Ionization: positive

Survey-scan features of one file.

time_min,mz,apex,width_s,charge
0.07,315.094,2.7e4,6,-
0.09,336.169,3.1e4,6,-
0.11,309.010,3.5e4,5,-
0.11,322.153,3.0e4,5,-
0.11,326.167,3.0e4,5,-
0.12,327.191,5.0e4,6,-
0.12,300.936,2.9e4,6,-
0.14,304.276,3.3e4,8,-
0.14,331.128,3.2e4,7,-
0.18,331.319,4.9e4,4,-
0.18,301.104,3.5e4,4,-
0.43,414.233,4.5e4,6,-
0.45,449.324,1.0e4,5,-
0.46,400.327,1.4e4,8,-
0.47,441.318,1.6e4,9,-
0.47,427.194,1.5e4,9,-
0.47,442.192,1.4e4,9,-
0.47,435.366,1.1e4,6,-
0.47,428.425,1.0e4,8,-
0.49,404.328,3.8e4,9,-
0.49,425.251,2.0e4,9,-
0.49,419.852,1.9e4,9,-
0.49,433.220,1.7e4,9,-
0.49,413.092,1.4e4,4,-
0.49,436.343,1.1e4,9,-
0.49,420.979,9.4e3,6,-
0.50,407.313,4.9e4,9,-
0.50,438.327,4.2e4,9,-
0.50,449.360,3.0e4,9,-
0.50,421.342,2.8e4,9,-
0.50,425.399,2.6e4,9,-
0.50,438.503,2.6e4,7,-
0.50,421.183,2.3e4,8,-
0.50,438.239,2.0e4,7,-
0.50,423.402,1.5e4,7,-
0.50,424.281,1.5e4,8,-
0.50,439.319,1.5e4,9,-
0.50,427.266,1.5e4,7,-
0.50,419.373,1.5e4,9,-
0.50,423.217,1.2e4,9,-
0.50,433.330,1.2e4,9,-
0.50,437.341,9.3e3,6,-
0.51,407.168,2.3e4,9,-
0.51,414.307,1.6e4,9,-
0.51,449.271,1.5e4,6,-
0.51,410.137,1.4e4,8,-
0.51,430.261,1.2e4,4,-
0.51,420.296,1.2e4,8,-
0.52,443.333,4.7e4,9,-
0.52,410.186,3.4e4,5,-
0.52,406.272,3.3e4,9,-
0.52,433.365,1.8e4,9,-
0.52,407.188,1.7e4,9,-
0.52,429.211,1.2e4,9,-
0.57,455.298,2.7e4,8,-
0.57,458.732,2.7e4,9,-
0.57,461.290,1.6e4,9,-
0.58,491.410,3.3e4,8,-
0.59,459.199,3.3e4,9,-
0.59,493.498,3.0e4,9,-
0.59,491.297,1.9e4,3,-
0.59,452.454,1.7e4,6,-
0.59,495.898,1.6e4,6,-
0.60,461.208,6.9e4,9,-
0.60,471.201,3.9e4,9,-
0.60,459.332,2.6e4,6,-
0.60,478.988,2.5e4,4,-
0.60,450.274,2.3e4,9,-
0.62,451.249,6.0e4,9,-
0.62,473.215,2.1e4,6,-
0.62,454.426,1.9e4,9,-
0.62,475.233,1.5e4,5,-
0.63,458.472,3.8e4,9,-
0.63,466.284,3.5e4,9,-
0.63,495.228,3.5e4,9,-
0.63,470.313,2.7e4,9,-
0.63,489.864,2.7e4,9,-
0.63,453.229,2.4e4,6,-
0.63,459.158,2.3e4,6,-
0.63,466.501,2.2e4,9,-
0.63,488.213,2.0e4,9,-
0.63,473.066,2.0e4,6,-
0.64,456.319,6.1e4,9,-
0.64,470.447,5.0e4,9,-
0.64,452.483,4.1e4,9,-
0.64,452.519,3.6e4,9,-
0.64,497.341,3.4e4,9,-
0.64,499.241,3.2e4,8,-
0.64,489.230,2.8e4,6,-
0.64,461.306,2.8e4,4,-
0.64,460.416,2.3e4,8,-
0.64,451.283,2.3e4,6,-
0.64,469.167,2.3e4,9,-
0.64,452.301,2.2e4,9,-
0.64,467.096,1.8e4,9,-
0.64,468.476,1.4e4,7,-
0.65,463.319,6.9e4,9,-
0.65,468.209,6.9e4,9,-
0.65,483.366,6.1e4,9,-
0.65,455.368,4.6e4,8,-
0.65,455.278,4.2e4,9,-
0.65,457.137,4.0e4,9,-
0.65,496.420,3.9e4,9,-
0.65,469.349,3.8e4,9,-
0.65,468.300,3.6e4,9,-
0.65,496.572,3.1e4,9,-
0.65,477.356,3.0e4,8,-
0.65,491.262,2.5e4,9,-
0.65,454.302,2.4e4,9,-
0.65,450.745,2.4e4,9,-
0.65,489.356,2.4e4,9,-
0.65,469.779,2.1e4,8,-
0.65,483.346,1.9e4,8,-
0.65,450.431,1.7e4,7,-
0.66,481.313,7.2e4,9,-
0.66,458.291,5.9e4,9,-
0.66,471.331,5.5e4,9,-
0.66,461.251,5.3e4,9,-
0.66,481.345,4.9e4,9,-
0.66,493.349,4.8e4,9,-
0.66,460.165,4.7e4,9,-
0.66,491.233,4.7e4,9,-
0.66,471.366,4.2e4,7,-
0.66,472.258,3.8e4,7,-
0.66,488.360,3.1e4,9,-
0.66,455.753,2.8e4,6,-
0.66,487.412,2.7e4,9,-
0.66,494.530,2.1e4,9,-
0.68,479.350,6.7e4,9,-
0.68,467.947,6.6e4,9,-
0.68,496.444,6.5e4,9,-
0.68,498.282,6.5e4,9,-
0.68,493.424,6.3e4,9,1
0.68,452.395,5.7e4,9,-
0.68,483.254,5.6e4,9,-
0.68,461.176,5.3e4,9,-
0.68,473.433,5.3e4,9,-
0.68,452.191,4.8e4,9,-
0.68,484.472,4.6e4,9,-
0.68,489.428,3.9e4,9,-
0.68,491.371,3.8e4,9,-
0.68,470.368,3.3e4,9,-
0.68,479.867,3.0e4,9,-
0.68,480.866,3.0e4,9,-
0.68,475.153,2.8e4,9,-
0.68,495.978,2.7e4,9,-
0.68,460.255,2.4e4,9,-
0.68,491.861,2.2e4,7,-
0.69,472.240,7.2e4,9,-
0.69,462.276,7.0e4,9,-
0.69,453.280,6.8e4,9,-
0.69,453.354,6.6e4,9,-
0.69,463.266,6.1e4,9,-
0.69,459.417,5.4e4,9,-
0.69,453.336,4.9e4,9,-
0.69,462.394,4.9e4,9,-
0.69,453.395,4.7e4,9,-
0.69,471.183,4.4e4,7,-
0.69,483.179,4.3e4,9,-
0.69,499.310,4.2e4,9,-
0.69,455.376,4.2e4,9,-
0.69,453.244,4.0e4,9,-
0.69,485.285,3.9e4,7,-
0.69,494.389,3.7e4,9,-
0.69,486.384,3.4e4,9,-
0.69,459.379,3.4e4,5,-
0.69,486.199,3.2e4,6,-
0.69,479.332,3.1e4,9,-
0.69,470.420,3.1e4,9,-
0.69,495.941,3.1e4,6,-
0.69,451.322,2.9e4,9,-
0.69,463.413,2.8e4,9,-
0.69,469.416,1.9e4,5,-
0.69,486.307,1.7e4,4,-
0.69,454.242,1.6e4,9,-
0.72,518.225,6.8e4,9,-
0.72,534.597,6.6e4,8,-
0.72,509.254,6.3e4,9,-
0.72,538.980,6.1e4,9,-
0.72,534.372,5.9e4,9,-
0.72,501.121,5.7e4,9,-
0.72,500.975,4.1e4,8,-
0.73,524.772,7.0e4,5,-
0.73,541.422,6.6e4,9,-
0.73,510.486,5.3e4,4,-
0.73,516.286,5.2e4,9,-
0.73,534.559,5.0e4,5,-
0.73,500.280,4.8e4,8,-
0.73,545.575,4.2e4,9,-
0.75,510.526,7.2e4,6,-
0.75,535.818,7.1e4,6,-
0.75,503.121,7.0e4,9,-
0.75,531.025,6.1e4,9,-
0.75,522.337,5.1e4,6,-
0.75,515.908,4.4e4,5,-
0.76,524.330,6.1e4,9,-
0.77,505.460,7.0e4,9,-
0.77,532.409,6.0e4,9,-
0.77,502.974,5.9e4,9,-
0.77,506.458,5.5e4,9,-
